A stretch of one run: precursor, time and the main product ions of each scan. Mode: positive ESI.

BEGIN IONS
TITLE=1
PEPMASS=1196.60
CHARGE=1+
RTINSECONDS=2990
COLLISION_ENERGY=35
710.51 100
1179.63 52
1178.71 51
1177.86 24
1161.10 12
1121.38 9
693.67 9
1161.81 8
1136.58 8
1149.94 7
1134.77 7
1174.17 7
1131.71 6
1152.67 5
1078.31 5
1082.12 5
921.31 5
891.46 5
1159.29 5
555.20 5
1142.09 5
1132.69 5
1176.67 4
1081.51 4
1166.67 4
825.23 4
694.55 4
807.41 4
808.61 4
1005.87 4
1017.45 4
780.18 4
1175.78 4
720.67 4
567.65 4
580.47 4
END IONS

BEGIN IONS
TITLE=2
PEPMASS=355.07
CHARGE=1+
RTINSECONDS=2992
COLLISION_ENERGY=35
266.96 100
337.07 76
336.23 14
284.92 10
311.05 9
313.99 8
334.88 7
319.02 7
313.02 6
338.22 5
327.16 5
260.88 4
295.38 4
326.53 4
291.15 4
241.00 4
354.85 4
297.17 3
309.12 3
269.06 3
310.00 3
END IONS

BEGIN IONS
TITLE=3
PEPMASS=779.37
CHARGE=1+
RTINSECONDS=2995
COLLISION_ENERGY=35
761.16 100
762.33 45
664.51 26
742.87 22
751.45 20
759.40 17
760.47 16
480.28 15
551.50 12
666.29 11
743.86 10
665.61 8
732.68 8
642.71 8
734.44 8
758.58 7
591.21 7
707.08 7
684.69 6
647.33 6
685.75 6
744.62 6
740.89 6
719.34 6
735.35 5
769.35 5
715.46 5
725.05 5
534.43 5
532.99 5
720.08 4
633.31 4
733.69 4
550.89 4
647.99 4
620.52 4
END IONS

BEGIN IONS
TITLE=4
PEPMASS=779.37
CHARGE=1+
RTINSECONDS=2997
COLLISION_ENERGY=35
761.35 100
760.45 37
664.50 23
742.89 22
751.54 17
762.61 17
758.93 14
719.60 13
666.30 12
665.26 11
732.99 10
734.33 10
551.54 8
480.24 8
683.14 8
750.06 6
688.87 6
648.69 6
744.02 6
724.68 6
627.63 5
619.39 5
647.35 5
718.39 5
692.78 5
636.64 5
437.45 5
684.93 4
591.19 4
735.37 4
642.52 4
643.17 4
715.16 4
694.00 4
744.78 4
691.27 3
END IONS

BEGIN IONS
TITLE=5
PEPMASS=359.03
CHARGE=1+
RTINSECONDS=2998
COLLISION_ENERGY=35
341.01 100
340.29 22
342.08 12
358.94 11
317.95 10
339.05 9
315.04 7
322.53 6
326.97 5
314.07 5
331.23 5
330.45 5
243.23 4
323.32 4
269.30 4
316.88 4
212.03 3
301.02 3
315.91 3
329.22 3
264.91 3
END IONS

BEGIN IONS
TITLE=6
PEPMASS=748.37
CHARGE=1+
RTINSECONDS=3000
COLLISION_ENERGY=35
730.15 100
711.88 41
580.33 40
729.45 29
720.20 27
631.25 26
701.81 21
649.37 21
731.21 20
603.25 18
727.88 17
534.21 14
703.46 13
653.82 13
709.98 13
633.71 13
688.57 9
704.39 9
611.95 8
702.58 7
660.93 7
634.39 7
689.17 7
663.18 7
481.31 7
718.39 5
639.18 5
616.27 5
684.00 5
713.02 5
685.68 5
738.26 5
655.75 5
669.12 4
620.22 4
748.21 4
END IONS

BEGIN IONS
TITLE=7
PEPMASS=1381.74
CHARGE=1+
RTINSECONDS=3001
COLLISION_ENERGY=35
710.40 100
1362.84 61
1307.95 51
1363.71 46
1364.76 35
1345.67 22
711.46 21
1346.48 16
1347.18 15
1253.07 14
825.66 13
1335.97 13
653.57 12
1306.95 12
1172.56 11
1317.60 11
1359.93 10
1275.59 10
1360.87 10
1136.45 9
1333.95 9
1267.22 8
1332.20 8
1189.35 8
1043.90 8
1197.90 8
722.18 8
1065.33 8
1326.94 8
976.08 8
1009.16 8
1359.22 7
635.33 7
608.39 7
1035.80 7
884.50 7
END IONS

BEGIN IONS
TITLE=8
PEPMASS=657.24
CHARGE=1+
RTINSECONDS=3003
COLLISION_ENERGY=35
366.17 100
638.85 87
620.87 33
639.71 28
204.15 27
637.06 19
291.91 18
274.08 15
562.86 14
542.86 13
638.12 10
610.83 10
657.05 10
612.68 9
595.13 9
521.04 9
597.57 8
563.66 7
613.44 6
618.94 6
598.58 6
611.83 6
594.13 5
593.36 5
560.86 4
628.84 4
583.05 4
636.45 4
536.49 4
453.55 4
629.48 4
580.58 4
528.37 4
600.76 3
640.65 3
END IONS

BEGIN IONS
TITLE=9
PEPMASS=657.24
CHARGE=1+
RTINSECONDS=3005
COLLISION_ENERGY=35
639.05 100
366.16 88
204.08 33
274.17 22
621.09 20
638.31 18
292.01 18
636.97 17
542.86 16
562.70 12
611.13 12
612.97 11
597.89 11
656.92 9
640.07 9
612.06 7
619.07 6
520.85 6
620.47 5
615.66 5
563.45 5
597.13 5
594.56 4
443.26 4
602.90 4
610.18 4
586.12 4
628.39 4
552.88 3
530.88 3
581.63 3
453.68 3
544.42 3
555.40 3
END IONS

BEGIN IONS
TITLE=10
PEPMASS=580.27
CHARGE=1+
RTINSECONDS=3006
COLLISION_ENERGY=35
562.03 100
552.22 44
543.90 25
563.02 24
533.83 15
481.23 15
561.18 13
559.93 12
537.01 10
465.71 9
237.09 9
521.19 8
579.89 8
463.06 8
536.08 8
352.35 8
520.26 7
486.92 7
485.84 7
534.56 7
466.49 6
544.97 6
539.04 5
522.78 4
336.28 4
535.40 4
517.28 4
443.90 4
453.21 4
518.27 4
507.97 3
499.60 3
525.47 3
END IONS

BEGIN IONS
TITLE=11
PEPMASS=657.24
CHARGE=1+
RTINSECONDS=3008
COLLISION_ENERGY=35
638.92 100
366.12 68
204.03 37
620.75 22
291.98 19
274.13 17
640.06 17
638.05 16
562.93 15
543.13 12
636.86 12
613.19 11
610.87 11
619.05 9
520.99 8
597.91 7
542.18 7
612.13 5
596.18 5
621.63 5
563.92 5
628.84 5
614.70 4
597.21 4
609.08 4
568.62 4
530.40 4
603.77 4
615.94 4
593.18 3
561.02 3
END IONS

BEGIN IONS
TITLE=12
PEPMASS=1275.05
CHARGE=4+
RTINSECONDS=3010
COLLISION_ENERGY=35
1202.10 100
1480.22 99
1250.56 72
1201.49 64
1165.46 45
1431.56 38
1426.66 35
1238.31 31
1161.19 25
1256.40 24
1203.00 20
1136.00 18
1481.06 18
1875.48 17
1377.33 17
1239.20 16
1228.30 15
1229.42 15
1222.67 14
1203.89 14
1161.82 12
1690.31 12
1204.61 12
1253.80 12
1246.71 11
1169.92 11
1498.77 11
1602.09 11
1365.99 10
1631.21 10
1230.58 10
1218.16 10
970.56 10
1659.08 10
1006.83 9
1142.00 9
END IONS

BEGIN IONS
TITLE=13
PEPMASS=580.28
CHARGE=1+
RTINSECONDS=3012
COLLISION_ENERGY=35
561.97 100
552.30 35
563.00 25
561.15 16
533.83 15
481.33 15
560.00 15
535.99 14
544.12 13
538.89 13
465.86 11
521.07 11
543.39 10
463.21 10
487.05 10
451.17 9
544.90 9
535.29 8
534.55 7
517.15 7
237.03 6
336.15 6
466.86 6
536.99 6
485.96 6
445.04 5
580.66 5
549.70 5
444.02 5
484.05 4
348.35 4
415.16 4
492.11 4
507.31 4
493.07 4
494.09 4
END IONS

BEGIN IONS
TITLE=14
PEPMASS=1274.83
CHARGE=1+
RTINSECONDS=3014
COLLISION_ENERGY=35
1202.36 100
1165.84 26
1161.57 12
1203.39 11
1257.55 10
1251.27 9
1239.14 7
1210.86 5
1033.63 5
1070.54 5
1255.23 4
1211.77 4
1174.01 4
1111.38 3
END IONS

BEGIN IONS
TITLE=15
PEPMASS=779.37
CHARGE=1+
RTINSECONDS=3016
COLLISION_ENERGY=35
761.08 100
762.37 32
664.47 21
742.98 21
758.72 20
732.80 18
760.15 14
719.22 14
734.71 12
551.37 12
666.30 11
751.33 11
665.10 9
720.03 8
740.94 8
694.17 8
643.12 7
685.88 7
684.82 7
744.33 6
480.37 6
724.78 6
733.70 6
742.27 5
437.11 5
644.11 5
770.25 5
706.68 4
642.43 4
714.54 4
647.22 4
552.59 4
683.59 4
627.30 4
479.73 4
736.71 4
END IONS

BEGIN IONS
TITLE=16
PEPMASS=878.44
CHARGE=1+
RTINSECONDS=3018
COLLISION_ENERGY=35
859.82 100
860.50 96
861.40 76
850.56 45
841.98 40
765.42 36
831.74 33
763.65 30
833.34 27
859.15 26
818.88 22
817.74 17
741.84 17
764.74 16
834.39 14
842.83 13
858.15 13
862.09 13
761.34 12
748.37 11
815.20 10
857.52 9
550.92 8
734.48 8
480.37 8
684.79 8
650.52 8
749.47 8
656.36 7
865.58 7
843.69 7
869.31 7
846.92 7
803.81 6
555.09 6
791.05 6
END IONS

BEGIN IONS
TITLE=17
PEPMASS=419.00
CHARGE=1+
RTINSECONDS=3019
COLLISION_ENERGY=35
401.09 100
400.36 66
375.13 20
399.09 20
382.99 15
324.97 14
418.79 12
374.11 12
377.92 11
390.21 9
376.93 9
391.06 8
402.35 7
403.09 7
382.32 6
361.34 5
360.15 5
354.27 5
342.51 5
356.35 5
305.16 5
372.15 5
291.89 5
283.20 5
381.06 5
359.40 4
247.08 4
398.24 4
357.39 4
291.16 4
346.13 4
328.13 4
330.01 4
373.08 4
376.16 4
364.90 4
END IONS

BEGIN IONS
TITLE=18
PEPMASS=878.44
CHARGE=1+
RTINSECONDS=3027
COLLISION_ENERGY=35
859.66 100
860.50 83
861.53 66
841.91 45
763.47 39
850.51 36
857.74 29
764.59 23
765.45 22
741.84 19
839.73 18
818.87 18
818.20 17
842.91 16
833.51 16
832.32 15
761.48 13
831.44 13
849.74 12
814.23 12
779.25 12
843.71 10
647.34 10
675.73 10
834.35 10
806.15 9
819.55 9
480.44 9
816.26 8
780.18 8
838.26 8
742.93 8
815.24 8
787.69 7
701.41 7
790.91 7
END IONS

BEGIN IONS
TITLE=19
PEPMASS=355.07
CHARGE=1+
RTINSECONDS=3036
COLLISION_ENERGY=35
267.00 100
336.95 75
336.26 18
285.02 13
354.76 11
311.20 11
334.99 11
313.93 9
318.99 8
338.02 6
327.10 5
284.35 4
312.14 4
295.16 4
268.99 3
297.10 3
339.02 3
310.11 3
309.20 3
END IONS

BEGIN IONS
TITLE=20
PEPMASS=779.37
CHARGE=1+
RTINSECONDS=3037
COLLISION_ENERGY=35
761.01 100
762.34 34
664.52 21
742.73 19
733.03 13
758.94 13
751.62 13
665.60 10
715.80 9
719.92 8
551.12 8
740.89 8
743.80 7
666.48 7
684.64 7
735.08 7
643.00 6
718.72 6
760.00 5
744.66 5
716.99 5
719.32 5
722.90 5
437.22 5
480.31 4
643.85 4
682.91 4
685.71 4
638.83 4
647.27 4
734.27 4
692.85 4
609.43 4
646.67 3
650.90 3
737.54 3
END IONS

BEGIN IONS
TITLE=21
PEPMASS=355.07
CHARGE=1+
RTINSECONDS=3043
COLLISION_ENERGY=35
267.09 100
337.08 67
336.43 24
313.96 11
284.84 10
311.08 9
335.25 9
354.90 7
318.89 6
338.02 6
327.01 5
291.12 5
339.11 5
312.04 4
310.12 4
296.90 4
326.41 3
260.91 3
END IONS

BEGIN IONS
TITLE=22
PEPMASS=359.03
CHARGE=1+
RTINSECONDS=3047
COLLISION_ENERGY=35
341.01 100
340.34 19
317.85 9
315.00 9
331.22 8
341.94 6
338.73 6
330.09 6
265.03 5
313.11 5
359.12 4
271.02 4
269.28 3
305.20 3
299.07 3
270.16 3
323.13 3
END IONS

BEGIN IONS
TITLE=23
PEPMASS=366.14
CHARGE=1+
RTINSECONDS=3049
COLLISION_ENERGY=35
138.01 100
204.10 90
168.03 75
348.06 64
347.23 29
186.03 25
324.94 21
348.86 14
337.26 8
322.22 8
203.48 7
366.00 7
309.18 6
323.12 5
126.06 5
329.98 5
345.60 5
251.04 4
338.09 4
272.09 4
336.12 4
321.27 4
265.13 3
END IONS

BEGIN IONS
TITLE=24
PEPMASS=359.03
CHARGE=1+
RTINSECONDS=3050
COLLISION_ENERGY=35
341.04 100
340.26 26
317.74 13
323.02 8
314.52 7
339.02 6
342.01 6
330.11 6
331.00 5
265.00 5
298.94 4
313.31 4
213.28 4
359.01 3
302.59 3
END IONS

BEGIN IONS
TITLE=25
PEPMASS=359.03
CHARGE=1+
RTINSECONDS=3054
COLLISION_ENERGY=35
340.97 100
358.73 16
340.22 14
317.41 11
315.13 11
323.08 9
318.05 9
331.05 9
338.61 7
341.95 7
314.14 6
269.99 5
287.95 5
339.33 4
301.00 3
264.83 3
END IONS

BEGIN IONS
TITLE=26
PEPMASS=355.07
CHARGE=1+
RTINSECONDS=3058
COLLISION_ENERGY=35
267.03 100
337.00 82
336.28 16
285.02 12
327.04 10
311.11 10
335.19 8
354.92 7
314.08 7
310.21 5
326.17 5
309.18 5
319.26 5
260.89 4
295.26 3
338.08 3
END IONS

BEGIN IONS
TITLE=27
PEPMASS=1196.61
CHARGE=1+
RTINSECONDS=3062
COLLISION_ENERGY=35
1178.09 100
710.57 97
1179.86 69
1178.87 56
1082.01 22
1149.58 20
1043.36 18
1060.08 18
1110.31 17
1116.69 17
1169.90 16
1161.78 15
1156.01 15
1160.79 14
1021.58 13
1032.55 13
1067.72 12
693.33 12
1082.80 11
1151.60 11
1120.38 10
1159.78 10
1175.67 9
1123.21 9
1069.74 9
968.30 9
935.97 9
865.48 8
1088.49 8
840.62 8
1065.11 8
949.39 8
944.85 7
498.54 7
675.32 7
825.50 7
END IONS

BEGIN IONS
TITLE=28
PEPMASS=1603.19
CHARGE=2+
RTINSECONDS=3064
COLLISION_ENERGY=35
1886.55 100
1553.75 94
1541.67 74
1723.58 66
1845.27 65
1426.07 62
1758.77 56
1353.49 55
1917.90 52
1867.51 51
1724.21 50
1561.20 44
1475.95 39
1582.71 39
1500.20 36
1566.83 35
1522.29 34
1875.04 33
1985.10 32
1184.59 31
573.38 30
1538.88 27
1128.70 18
1503.48 18
1216.95 18
1080.62 16
1145.97 12
1174.64 12
1701.94 11
END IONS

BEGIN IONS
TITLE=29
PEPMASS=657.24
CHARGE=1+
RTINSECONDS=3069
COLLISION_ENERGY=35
639.08 100
366.14 77
204.12 31
620.83 28
638.39 28
636.99 23
274.05 19
613.09 19
291.93 15
597.88 14
543.13 13
610.85 12
562.97 11
596.86 7
563.94 7
599.00 7
656.88 6
615.67 6
581.11 5
618.84 5
393.13 5
577.21 5
521.10 5
542.45 5
594.63 5
561.19 4
584.13 4
629.29 4
613.92 4
560.40 4
611.72 4
584.88 4
435.01 3
529.26 3
592.80 3
579.24 3
END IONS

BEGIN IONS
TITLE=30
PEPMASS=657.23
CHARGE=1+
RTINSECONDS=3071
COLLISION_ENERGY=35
638.83 100
366.08 61
204.07 21
620.96 21
562.95 19
273.93 18
612.71 15
639.95 12
610.83 11
542.78 11
637.18 9
520.69 8
596.86 8
619.04 7
598.07 7
594.97 7
636.55 6
585.17 6
292.04 5
577.15 5
647.43 5
613.31 4
629.07 4
541.83 4
603.10 4
563.95 3
626.45 3
527.64 3
580.23 3
559.36 3
END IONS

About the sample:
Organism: Homo sapiens
Acquired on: Thermo LTQ XL
Study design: In-gel proteomic characterization of pooled exercise-induced sweat to deepen coverage of the sweat protein content. Pooled sweat was separated on two SDS-PAGE gels with different loading (peptide-based vs protein-based), and gel slices were analysed.
Treatment: exercise on treadmill
Method: gel loaded with 175ug_Peptide
Fraction: gel slice 4
Material: sweat
Data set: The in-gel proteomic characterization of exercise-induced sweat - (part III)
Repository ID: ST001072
